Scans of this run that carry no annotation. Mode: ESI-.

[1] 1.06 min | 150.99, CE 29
99.92/4
150.85/100

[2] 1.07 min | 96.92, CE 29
52.64/3
96.68/100

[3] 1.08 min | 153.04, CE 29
50.71/25
51.71/49
99.82/13
100.90/8
108.82/4
132.80/2
133.82/2
152.80/100

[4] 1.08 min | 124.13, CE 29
61.63/100
79.46/75
104.71/8
123.79/15

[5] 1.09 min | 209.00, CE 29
190.99/100
208.92/74

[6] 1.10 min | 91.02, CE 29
89.80/10
90.71/100

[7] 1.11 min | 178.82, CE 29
88.90/4
118.83/6
134.80/100
142.88/11
160.85/22

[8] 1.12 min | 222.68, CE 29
178.73/100
203.85/4
204.90/9
208.91/9
222.28/7
222.91/10

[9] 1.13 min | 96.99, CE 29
52.58/3
96.69/100

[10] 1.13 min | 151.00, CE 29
88.87/4
98.87/3
99.83/13
100.74/3
106.79/1
107.91/1
112.81/1
118.30/2
118.92/3
121.72/4
122.88/1
130.91/4
131.91/7
132.99/11
135.82/3
150.98/100

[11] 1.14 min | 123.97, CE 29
61.75/100
79.64/82
104.25/4
105.15/5
123.83/15

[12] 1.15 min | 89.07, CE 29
87.94/18
88.85/100

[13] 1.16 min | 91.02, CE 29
58.00/1
90.83/100

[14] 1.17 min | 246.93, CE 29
160.93/36
202.98/100

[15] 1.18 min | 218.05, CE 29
120.78/100

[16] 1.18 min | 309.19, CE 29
99.10/6
100.76/58
110.87/9
112.93/99
118.93/100
128.77/61
130.92/26
142.79/60
146.95/27
148.83/20
160.82/25
178.93/19
180.15/8
184.79/12
191.07/6
237.01/11
246.28/6
248.12/7
250.13/6
260.50/5
290.14/6
291.19/6

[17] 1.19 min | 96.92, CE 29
52.77/3
96.71/100

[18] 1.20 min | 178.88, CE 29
88.72/7
92.77/5
118.86/11
130.64/4
134.62/100
135.85/3
142.94/12
148.96/3
160.19/3
160.97/25
162.95/39

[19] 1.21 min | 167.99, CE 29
123.97/100
147.85/68

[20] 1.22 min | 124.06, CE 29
61.66/100
79.14/13
79.76/56
104.88/6
123.78/17

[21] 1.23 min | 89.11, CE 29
87.91/14
88.77/100

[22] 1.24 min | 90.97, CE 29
89.79/11
90.74/100

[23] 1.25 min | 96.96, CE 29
52.70/4
96.65/100

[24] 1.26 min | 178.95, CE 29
86.80/8
88.73/8
118.81/8
134.64/100
142.93/13
160.85/27
162.84/4

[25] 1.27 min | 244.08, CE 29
80.79/5
95.80/43
109.90/3
117.91/68
118.82/5
161.79/6
163.82/54
164.91/8
181.93/6
198.03/10
225.89/100
226.93/16

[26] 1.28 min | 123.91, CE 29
61.85/100
79.10/16
79.74/66
104.94/7
123.78/18

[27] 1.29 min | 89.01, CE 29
58.91/1
88.72/100

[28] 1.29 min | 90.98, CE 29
72.94/1
90.82/100

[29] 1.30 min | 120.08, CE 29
69.81/4
87.73/42
92.87/2
99.78/18
119.79/100

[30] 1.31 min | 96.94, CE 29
52.63/3
96.83/100

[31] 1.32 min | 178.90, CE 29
88.80/6
118.83/6
130.94/3
134.70/100
142.79/14
160.83/29

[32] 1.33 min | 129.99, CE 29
84.82/2
129.94/100

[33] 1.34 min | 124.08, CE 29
61.64/100
79.11/23
79.72/47
104.87/5
123.99/17

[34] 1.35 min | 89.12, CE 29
75.91/100

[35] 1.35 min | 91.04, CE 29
71.91/1
76.91/1
90.65/100

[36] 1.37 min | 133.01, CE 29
132.86/100

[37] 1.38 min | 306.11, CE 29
133.01/41
136.65/4
160.58/5
177.14/4
188.98/8
190.09/15
190.99/6
192.69/6
208.95/9
213.97/4
236.05/18
245.13/18
260.56/6
261.19/7
262.81/57
265.43/4
281.09/100
284.00/6
284.86/6
287.21/21
288.23/32
288.98/9

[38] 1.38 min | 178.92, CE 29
88.82/12
112.78/4
118.71/12
132.90/100
134.68/75
142.82/16
148.95/18
160.76/36
162.86/4

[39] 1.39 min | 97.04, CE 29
52.66/3
96.66/100

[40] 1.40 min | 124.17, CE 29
61.78/100
79.58/77
104.80/5
123.79/15

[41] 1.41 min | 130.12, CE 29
128.99/11
129.90/100

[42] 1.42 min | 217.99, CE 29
87.75/100
145.94/6

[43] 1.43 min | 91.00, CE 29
72.91/1
90.64/100

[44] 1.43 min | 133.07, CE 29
132.83/100

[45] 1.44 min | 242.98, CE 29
96.69/7
162.86/89
170.89/100

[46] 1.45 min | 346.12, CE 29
210.94/100
211.94/4

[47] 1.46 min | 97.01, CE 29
52.76/3
96.69/100

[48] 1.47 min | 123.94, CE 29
61.72/100
79.13/9
79.75/60
104.19/3
104.83/5
123.91/17

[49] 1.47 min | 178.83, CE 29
86.90/6
88.83/16
112.91/6
118.92/12
130.82/6
132.93/30
134.67/100
142.75/21
148.85/7
158.94/4
160.85/56

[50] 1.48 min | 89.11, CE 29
74.82/1
88.84/100

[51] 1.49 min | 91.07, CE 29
89.91/11
90.75/100

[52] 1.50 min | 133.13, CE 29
131.75/1
132.82/100

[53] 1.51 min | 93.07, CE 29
92.04/11
92.72/100

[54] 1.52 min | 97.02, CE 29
52.78/2
96.74/100

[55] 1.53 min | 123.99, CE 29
61.66/100
79.64/74
104.90/5
123.95/17

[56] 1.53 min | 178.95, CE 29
86.69/6
88.72/27
100.82/4
112.85/7
118.80/16
130.77/6
132.82/27
134.82/100
142.95/31
148.01/3
149.10/5
158.87/5
160.92/55
178.99/4

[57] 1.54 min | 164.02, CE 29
74.02/3
90.79/3
92.83/3
100.88/7
118.79/16
119.88/100
120.84/18
130.96/3
131.75/4
132.84/14
134.81/3
135.88/7
136.95/4
146.97/7
148.98/21
163.96/13

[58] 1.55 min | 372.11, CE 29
118.76/4
129.99/4
144.92/6
162.95/10
176.00/6
193.93/25
194.96/16
209.86/3
226.92/9
259.03/100
260.17/6
274.86/26
291.54/4
292.16/8

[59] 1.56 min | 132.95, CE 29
132.96/100

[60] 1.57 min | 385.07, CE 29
222.88/100

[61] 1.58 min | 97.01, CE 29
52.70/3
96.65/100

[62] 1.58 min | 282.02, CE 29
132.79/4
149.90/100
150.92/6

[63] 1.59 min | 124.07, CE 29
61.76/100
79.64/76
103.95/3
104.99/9
123.92/27

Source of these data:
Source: Nicotiana tabacum
Preparation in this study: Lyophilized leaf (6 mg) extracted in methanol with recovery standards on a MicroLab STAR system; split for LC and GC. LC-MS on Thermo LTQ in positive and negative ion modes.
Sample: method: LC-MS negative ion mode, Thermo LTQ; material: leaf; strain: White Burley
Project: M-CMV infected Nicotiana tabacum
